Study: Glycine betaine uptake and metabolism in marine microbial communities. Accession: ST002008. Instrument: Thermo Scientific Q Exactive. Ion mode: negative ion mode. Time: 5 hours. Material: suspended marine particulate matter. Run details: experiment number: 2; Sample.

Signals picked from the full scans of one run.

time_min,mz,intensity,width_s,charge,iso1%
21.08,188.9536,1.9e5,34,-,-
21.09,117.0183,1.6e5,12,-,-
21.09,61.0102,1.5e5,19,-,-
21.09,89.0132,1.0e5,9,-,-
21.11,184.0619,1.5e5,11,-,-
21.13,156.9421,3.4e5,46,-,-
21.13,199.0618,1.4e5,11,-,-
21.14,121.0283,3.0e5,32,-,-
21.14,227.7928,2.2e5,21,-,-
21.19,76.9867,1.9e5,8,-,-
21.20,60.8693,6.8e5,7,-,-
21.20,244.9032,1.6e5,13,-,-
21.20,249.9697,1.2e5,6,-,-
21.22,61.0269,3.2e5,50,-,-
21.22,151.0502,1.9e5,9,-,-
21.22,158.0463,1.5e5,10,-,-
21.22,200.0935,1.5e5,10,-,-
21.22,154.0611,1.2e5,6,-,-
21.24,105.0445,8.2e5,9,-,-
21.24,159.0666,5.3e5,10,-,-
21.24,133.0507,4.7e5,4,-,-
21.24,189.0774,4.3e5,17,-,-
21.24,93.0081,3.9e5,10,-,-
21.24,216.0886,2.5e5,10,-,-
21.24,146.0713,2.3e5,7,-,-
21.24,184.0620,1.6e5,7,-,-
21.24,108.0554,1.5e5,7,-,-
21.24,193.0724,1.5e5,8,-,-
21.24,73.0156,1.4e5,8,-,-
21.24,94.0034,1.3e5,12,-,-
21.24,115.0137,1.1e5,8,-,-
21.24,219.0881,1.0e5,6,-,-
21.25,122.0347,9.8e5,8,-,-
21.25,131.0351,8.6e5,8,-,-
21.25,175.0617,7.6e5,8,-,-
21.25,61.0173,6.5e5,9,-,-
21.25,150.0662,6.1e5,11,-,-
21.25,90.0085,4.8e5,8,-,-
21.25,121.0395,4.3e5,8,-,-
21.25,149.0458,4.1e5,7,-,-
